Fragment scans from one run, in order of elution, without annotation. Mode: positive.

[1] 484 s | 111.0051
DOMINANT, above 30% of base peak:
87.993, 96.996, 106.001
INTERMEDIATE, 5-30%:
78.988, 88.989, 97.995, 106.997, 109.001, 111.005
MINOR, below 5%:
83.985, 91.996, 98.871, 100.998, 101.849

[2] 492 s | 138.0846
DOMINANT, above 30% of base peak:
138.085
INTERMEDIATE, 5-30%:
80.936, 96.057, 97.064, 115.978, 121.050
MINOR, below 5%:
110.064

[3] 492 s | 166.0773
DOMINANT, above 30% of base peak:
124.071, 166.076
INTERMEDIATE, 5-30%:
84.034, 109.023, 123.057, 125.055, 125.072, 148.066
MINOR, below 5%:
80.038, 107.041, 126.058

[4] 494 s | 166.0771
DOMINANT, above 30% of base peak:
124.071, 166.077
INTERMEDIATE, 5-30%:
107.045, 125.064, 148.071
MINOR, below 5%:
82.017, 83.050, 84.035, 92.037, 123.058, 126.069, 147.073, 149.051, 149.070

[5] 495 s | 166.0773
DOMINANT, above 30% of base peak:
124.071, 166.079
INTERMEDIATE, 5-30%:
123.076, 125.056, 148.070
MINOR, below 5%:
80.938, 83.051, 125.041, 125.075, 126.058, 147.940, 148.039, 149.057, 154.962

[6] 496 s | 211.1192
DOMINANT, above 30% of base peak:
211.119
INTERMEDIATE, 5-30%:
86.084, 97.052, 98.047, 138.117, 151.044, 151.084, 152.090, 154.056, 155.062, 170.172, 183.128, 184.127
MINOR, below 5%:
82.931

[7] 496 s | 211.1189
DOMINANT, above 30% of base peak:
168.055, 211.121
INTERMEDIATE, 5-30%:
86.086, 94.054, 98.049, 150.011, 150.086, 151.115, 155.067, 155.132, 180.070, 186.950, 196.066, 209.114

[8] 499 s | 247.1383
DOMINANT, above 30% of base peak:
124.070
INTERMEDIATE, 5-30%:
98.086, 107.049, 107.952, 125.076, 189.090
MINOR, below 5%:
148.040, 154.959, 165.098, 174.074, 181.956

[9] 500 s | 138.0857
DOMINANT, above 30% of base peak:
138.088
INTERMEDIATE, 5-30%:
93.066

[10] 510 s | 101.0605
DOMINANT, above 30% of base peak:
101.059
INTERMEDIATE, 5-30%:
88.994, 97.993, 98.996

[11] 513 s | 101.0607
DOMINANT, above 30% of base peak:
101.061
INTERMEDIATE, 5-30%:
98.000

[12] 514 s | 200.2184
DOMINANT, above 30% of base peak:
200.219
INTERMEDIATE, 5-30%:
105.054, 128.133, 133.063, 156.037, 156.930, 158.034, 159.069, 167.098, 169.061, 171.040, 178.933, 185.036

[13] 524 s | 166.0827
DOMINANT, above 30% of base peak:
124.075, 166.084
INTERMEDIATE, 5-30%:
83.053, 84.037, 93.051, 107.054, 120.071, 123.077, 125.069, 126.050, 149.081
MINOR, below 5%:
97.066, 122.073, 148.074

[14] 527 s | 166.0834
DOMINANT, above 30% of base peak:
124.075, 166.084
INTERMEDIATE, 5-30%:
83.052, 84.036, 125.070, 139.112
MINOR, below 5%:
81.025, 95.051, 107.049, 109.066, 113.040, 120.073, 149.071, 149.093

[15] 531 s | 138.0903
DOMINANT, above 30% of base peak:
138.089
INTERMEDIATE, 5-30%:
80.043, 95.050, 109.068, 121.066, 122.051, 122.076, 135.955

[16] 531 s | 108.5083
DOMINANT, above 30% of base peak:
92.040, 97.000, 106.005

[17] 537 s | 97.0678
DOMINANT, above 30% of base peak:
97.067
INTERMEDIATE, 5-30%:
81.041

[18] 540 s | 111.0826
DOMINANT, above 30% of base peak:
97.002, 106.007, 111.083
INTERMEDIATE, 5-30%:
83.058, 87.998, 88.998, 106.072, 107.005, 109.011
MINOR, below 5%:
91.036, 98.002, 100.009, 102.949, 106.146

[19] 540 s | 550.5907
DOMINANT, above 30% of base peak:
550.589
INTERMEDIATE, 5-30%:
298.324
MINOR, below 5%:
184.876, 200.849, 296.315, 297.313, 298.285, 299.292, 299.326, 299.354, 300.335, 414.982, 532.213, 548.542

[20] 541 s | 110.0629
DOMINANT, above 30% of base peak:
97.001, 110.063
INTERMEDIATE, 5-30%:
87.999, 97.999, 105.958, 106.009
MINOR, below 5%:
93.020, 106.071

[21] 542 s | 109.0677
DOMINANT, above 30% of base peak:
109.067
INTERMEDIATE, 5-30%:
93.035, 96.988, 106.009

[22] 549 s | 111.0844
DOMINANT, above 30% of base peak:
97.003, 111.084
INTERMEDIATE, 5-30%:
75.939, 87.996, 97.997, 105.991, 106.008

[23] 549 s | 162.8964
DOMINANT, above 30% of base peak:
81.036, 109.067, 115.952, 117.953, 121.032, 122.062, 122.081, 123.080, 133.965, 148.078, 148.946, 149.086, 153.969

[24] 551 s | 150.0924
DOMINANT, above 30% of base peak:
150.093
INTERMEDIATE, 5-30%:
81.028, 105.038, 111.060, 116.964
MINOR, below 5%:
109.065, 133.157

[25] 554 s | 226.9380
DOMINANT, above 30% of base peak:
90.971, 161.958
INTERMEDIATE, 5-30%:
83.043, 111.108, 118.960, 132.956, 133.958, 143.948, 158.954, 168.142, 184.198, 199.075, 206.908, 212.066

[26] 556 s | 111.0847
DOMINANT, above 30% of base peak:
111.086
INTERMEDIATE, 5-30%:
84.942, 87.996, 97.003, 106.009
MINOR, below 5%:
100.006

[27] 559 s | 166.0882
DOMINANT, above 30% of base peak:
124.080, 166.088
INTERMEDIATE, 5-30%:
83.056, 125.068, 148.077, 149.076
MINOR, below 5%:
84.035, 107.061, 108.002, 109.042, 109.069, 122.053, 123.072, 140.073

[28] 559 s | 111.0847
DOMINANT, above 30% of base peak:
111.084
INTERMEDIATE, 5-30%:
87.999, 93.043, 97.002, 98.003, 106.006
MINOR, below 5%:
87.984

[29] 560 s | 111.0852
DOMINANT, above 30% of base peak:
97.003, 111.084
INTERMEDIATE, 5-30%:
93.042, 98.002, 100.941, 106.011, 107.005

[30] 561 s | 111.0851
DOMINANT, above 30% of base peak:
111.086
INTERMEDIATE, 5-30%:
87.998, 93.039, 97.005, 97.022, 106.008
MINOR, below 5%:
96.064, 98.002, 107.007

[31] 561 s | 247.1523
DOMINANT, above 30% of base peak:
124.080
INTERMEDIATE, 5-30%:
107.053, 125.073, 143.018, 148.079, 162.114, 163.113, 189.105, 206.145
MINOR, below 5%:
161.096, 205.095

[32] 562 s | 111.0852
DOMINANT, above 30% of base peak:
97.004, 111.085
INTERMEDIATE, 5-30%:
88.001, 98.002, 106.007, 107.006

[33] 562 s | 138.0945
DOMINANT, above 30% of base peak:
138.094
INTERMEDIATE, 5-30%:
79.052, 83.055, 94.060, 97.063, 110.058, 135.048
MINOR, below 5%:
81.055

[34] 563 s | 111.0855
DOMINANT, above 30% of base peak:
111.084
INTERMEDIATE, 5-30%:
86.875, 88.002, 97.004, 106.008, 107.008, 108.996
MINOR, below 5%:
83.051, 93.040, 97.126

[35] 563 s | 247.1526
DOMINANT, above 30% of base peak:
124.079
INTERMEDIATE, 5-30%:
80.945, 83.054, 94.893, 106.056, 125.079, 135.973, 136.071, 164.100, 165.949, 178.074, 181.971, 186.107, 206.126

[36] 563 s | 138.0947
DOMINANT, above 30% of base peak:
138.092
INTERMEDIATE, 5-30%:
81.050, 92.054, 93.050, 98.054, 119.056, 121.092, 122.059, 124.081

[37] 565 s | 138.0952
DOMINANT, above 30% of base peak:
138.095
INTERMEDIATE, 5-30%:
80.943, 121.072
MINOR, below 5%:
80.047, 95.055, 97.035, 98.090

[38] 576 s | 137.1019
DOMINANT, above 30% of base peak:
137.102
INTERMEDIATE, 5-30%:
80.942, 83.063, 119.051, 120.067
MINOR, below 5%:
94.060, 109.071, 118.058, 121.085

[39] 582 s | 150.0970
DOMINANT, above 30% of base peak:
80.944, 133.074, 150.096
INTERMEDIATE, 5-30%:
105.065, 110.073, 116.971, 118.962, 122.094, 123.083, 132.051, 132.074

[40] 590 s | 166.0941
DOMINANT, above 30% of base peak:
124.084, 166.094
INTERMEDIATE, 5-30%:
107.056, 125.083
MINOR, below 5%:
81.041, 84.042, 84.054, 85.032, 112.088, 123.095, 126.074, 149.065, 150.073, 164.101

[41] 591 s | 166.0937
DOMINANT, above 30% of base peak:
124.084, 166.096
INTERMEDIATE, 5-30%:
125.072, 125.089, 148.084
MINOR, below 5%:
83.055, 84.047, 88.997, 94.061, 107.962, 121.067, 122.084, 126.067, 126.111

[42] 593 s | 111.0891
DOMINANT, above 30% of base peak:
111.089
INTERMEDIATE, 5-30%:
97.009, 98.004, 106.014
MINOR, below 5%:
107.015

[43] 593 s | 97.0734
DOMINANT, above 30% of base peak:
97.073
INTERMEDIATE, 5-30%:
78.996

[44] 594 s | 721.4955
DOMINANT, above 30% of base peak:
685.425
INTERMEDIATE, 5-30%:
439.196, 495.258, 607.381, 663.447, 686.428
MINOR, below 5%:
251.042, 327.076, 383.129, 495.215, 551.314, 608.375, 664.456, 721.487

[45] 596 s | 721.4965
DOMINANT, above 30% of base peak:
685.426
INTERMEDIATE, 5-30%:
226.952, 327.071, 495.257, 663.453, 686.428
MINOR, below 5%:
135.108, 184.883, 216.912, 328.081, 439.175, 496.253, 664.457, 686.374

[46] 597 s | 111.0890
DOMINANT, above 30% of base peak:
111.089
MINOR, below 5%:
82.060, 93.043, 96.064

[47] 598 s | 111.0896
DOMINANT, above 30% of base peak:
111.090
INTERMEDIATE, 5-30%:
88.006, 97.008, 100.047
MINOR, below 5%:
83.058, 93.042, 98.005, 106.015

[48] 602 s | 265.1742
DOMINANT, above 30% of base peak:
148.085, 165.111, 206.139, 207.121
INTERMEDIATE, 5-30%:
83.057, 107.057, 124.086, 125.078, 149.092, 165.079, 166.097, 200.086, 207.086, 208.124

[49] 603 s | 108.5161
DOMINANT, above 30% of base peak:
87.003, 88.004, 96.007, 97.008, 106.012
INTERMEDIATE, 5-30%:
77.997, 86.003, 98.006, 107.009

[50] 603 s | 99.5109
DOMINANT, above 30% of base peak:
88.003, 97.008
INTERMEDIATE, 5-30%:
98.007
MINOR, below 5%:
75.949, 83.998, 87.008, 89.002, 96.012, 97.132

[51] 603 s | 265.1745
DOMINANT, above 30% of base peak:
148.086, 165.108, 206.139, 207.122
INTERMEDIATE, 5-30%:
83.059, 84.042, 166.095, 166.118, 181.970, 206.100, 208.125, 215.032, 258.892, 265.173

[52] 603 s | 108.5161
DOMINANT, above 30% of base peak:
87.003, 96.008
INTERMEDIATE, 5-30%:
86.005, 88.003, 95.011, 97.008, 97.027, 98.012, 105.015, 106.015
MINOR, below 5%:
82.014, 89.002, 99.947, 105.001

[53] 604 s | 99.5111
DOMINANT, above 30% of base peak:
88.003, 97.008
INTERMEDIATE, 5-30%:
87.002, 89.001, 96.009, 98.006
MINOR, below 5%:
74.936, 84.943, 93.001, 95.881

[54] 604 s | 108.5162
DOMINANT, above 30% of base peak:
87.003, 96.008
INTERMEDIATE, 5-30%:
97.008, 105.011, 106.015
MINOR, below 5%:
82.995, 86.005, 87.046, 87.076, 88.997, 95.010, 99.947, 101.013, 106.034

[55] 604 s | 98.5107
DOMINANT, above 30% of base peak:
87.003, 96.007, 97.008
INTERMEDIATE, 5-30%:
88.004, 90.948, 93.003
MINOR, below 5%:
78.998, 81.936, 87.106, 88.986

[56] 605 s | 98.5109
DOMINANT, above 30% of base peak:
87.003, 96.008
INTERMEDIATE, 5-30%:
77.998, 88.005, 97.008
MINOR, below 5%:
78.988, 86.005, 87.065, 88.020, 89.119, 90.945, 90.962, 95.013, 96.083

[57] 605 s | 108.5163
DOMINANT, above 30% of base peak:
87.003, 96.008
INTERMEDIATE, 5-30%:
86.006, 95.011, 97.007, 104.016, 105.015
MINOR, below 5%:
78.000, 88.026, 90.946, 96.130, 98.010, 99.011, 99.946

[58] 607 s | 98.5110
DOMINANT, above 30% of base peak:
87.003, 96.008
INTERMEDIATE, 5-30%:
97.008
MINOR, below 5%:
77.999, 78.999, 82.995, 86.006, 88.948, 89.960, 90.942, 95.011, 96.069

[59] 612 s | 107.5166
DOMINANT, above 30% of base peak:
86.006, 88.931, 95.010, 96.009
INTERMEDIATE, 5-30%:
87.003, 88.952, 89.938, 90.946, 104.014, 105.013, 106.014

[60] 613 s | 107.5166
DOMINANT, above 30% of base peak:
86.006, 87.004, 95.011, 96.007
INTERMEDIATE, 5-30%:
77.002, 77.998, 88.929, 97.954
MINOR, below 5%:
88.022

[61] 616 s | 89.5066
DOMINANT, above 30% of base peak:
87.003
MINOR, below 5%:
77.999, 86.006, 88.004

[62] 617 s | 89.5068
DOMINANT, above 30% of base peak:
87.003
INTERMEDIATE, 5-30%:
77.998
MINOR, below 5%:
86.007, 88.006

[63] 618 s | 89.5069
DOMINANT, above 30% of base peak:
87.003
INTERMEDIATE, 5-30%:
77.998
MINOR, below 5%:
86.007, 88.004

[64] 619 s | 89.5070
DOMINANT, above 30% of base peak:
87.004
INTERMEDIATE, 5-30%:
77.998
MINOR, below 5%:
86.006

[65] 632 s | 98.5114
DOMINANT, above 30% of base peak:
87.003, 96.008
INTERMEDIATE, 5-30%:
78.000, 86.007, 88.000, 89.954, 90.946, 95.011
MINOR, below 5%:
95.916

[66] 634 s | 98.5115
DOMINANT, above 30% of base peak:
87.003, 96.008
INTERMEDIATE, 5-30%:
88.006, 90.949, 95.012, 97.008

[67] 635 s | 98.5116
DOMINANT, above 30% of base peak:
87.004, 96.009
INTERMEDIATE, 5-30%:
86.005, 97.007
MINOR, below 5%:
77.999

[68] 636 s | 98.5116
DOMINANT, above 30% of base peak:
87.005, 96.009
INTERMEDIATE, 5-30%:
90.899, 90.948

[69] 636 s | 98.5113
DOMINANT, above 30% of base peak:
87.003, 96.009
INTERMEDIATE, 5-30%:
86.005, 87.112, 88.003, 88.024, 90.947, 93.016
MINOR, below 5%:
95.983

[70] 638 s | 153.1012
DOMINANT, above 30% of base peak:
153.100
INTERMEDIATE, 5-30%:
78.998, 84.044, 108.044, 110.012, 113.961, 116.972, 124.065, 130.063, 131.947, 131.972, 135.091, 150.060, 151.029

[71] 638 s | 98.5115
DOMINANT, above 30% of base peak:
87.004, 96.008
INTERMEDIATE, 5-30%:
80.971, 88.006, 90.952

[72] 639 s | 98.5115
DOMINANT, above 30% of base peak:
87.004, 96.008
INTERMEDIATE, 5-30%:
77.999, 81.983, 88.004, 91.956, 95.010
MINOR, below 5%:
90.946

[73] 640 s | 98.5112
DOMINANT, above 30% of base peak:
87.004, 96.009
INTERMEDIATE, 5-30%:
77.999, 86.004, 95.983
MINOR, below 5%:
90.944

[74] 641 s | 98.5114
DOMINANT, above 30% of base peak:
87.003, 96.008, 98.511
INTERMEDIATE, 5-30%:
87.501, 96.516

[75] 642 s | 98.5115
DOMINANT, above 30% of base peak:
87.004, 96.008
INTERMEDIATE, 5-30%:
77.999, 88.022, 89.965, 90.869
MINOR, below 5%:
89.950, 95.003

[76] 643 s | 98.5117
DOMINANT, above 30% of base peak:
87.003, 96.008
INTERMEDIATE, 5-30%:
79.009, 90.946
MINOR, below 5%:
77.999

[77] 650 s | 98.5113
DOMINANT, above 30% of base peak:
87.004, 96.009
INTERMEDIATE, 5-30%:
95.977

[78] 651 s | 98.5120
DOMINANT, above 30% of base peak:
87.004, 96.009
INTERMEDIATE, 5-30%:
77.998, 80.012, 86.977

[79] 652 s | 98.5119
DOMINANT, above 30% of base peak:
87.004, 96.009
INTERMEDIATE, 5-30%:
88.022, 90.947

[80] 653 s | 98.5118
DOMINANT, above 30% of base peak:
87.003, 90.951, 96.010
INTERMEDIATE, 5-30%:
86.008

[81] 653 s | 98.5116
DOMINANT, above 30% of base peak:
87.004, 96.007
INTERMEDIATE, 5-30%:
97.005

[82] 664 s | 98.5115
DOMINANT, above 30% of base peak:
87.004, 96.009
INTERMEDIATE, 5-30%:
90.947

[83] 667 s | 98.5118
DOMINANT, above 30% of base peak:
87.003, 96.009
INTERMEDIATE, 5-30%:
86.985, 97.010

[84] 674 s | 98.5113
DOMINANT, above 30% of base peak:
87.002, 96.008
INTERMEDIATE, 5-30%:
77.998, 90.948

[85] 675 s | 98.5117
DOMINANT, above 30% of base peak:
87.002, 96.008
INTERMEDIATE, 5-30%:
90.947, 97.007

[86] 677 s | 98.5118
DOMINANT, above 30% of base peak:
87.002, 96.010
INTERMEDIATE, 5-30%:
88.005, 88.016, 91.906, 97.008
MINOR, below 5%:
86.005

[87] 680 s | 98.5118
DOMINANT, above 30% of base peak:
87.004, 96.008
INTERMEDIATE, 5-30%:
82.936, 84.004, 90.945, 95.011, 97.011
MINOR, below 5%:
77.997

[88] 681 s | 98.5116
DOMINANT, above 30% of base peak:
87.004, 96.009
INTERMEDIATE, 5-30%:
77.990, 86.007, 88.003, 95.893, 95.989
MINOR, below 5%:
90.949

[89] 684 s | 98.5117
DOMINANT, above 30% of base peak:
87.004, 96.009
INTERMEDIATE, 5-30%:
89.937, 90.946, 97.011

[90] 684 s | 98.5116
DOMINANT, above 30% of base peak:
87.004, 96.008
INTERMEDIATE, 5-30%:
78.000, 86.008, 87.087, 89.896

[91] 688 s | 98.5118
DOMINANT, above 30% of base peak:
87.004, 96.009
INTERMEDIATE, 5-30%:
77.997, 82.999, 86.010, 88.004, 90.948, 97.011
MINOR, below 5%:
89.940

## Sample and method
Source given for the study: Escherichia coli
Acquired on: maXis 4G
Extract: solid-phase extraction, methanol eluate
Medium: tryptic soy broth
Material: culture supernatant
Study: AMG Bloom Attack
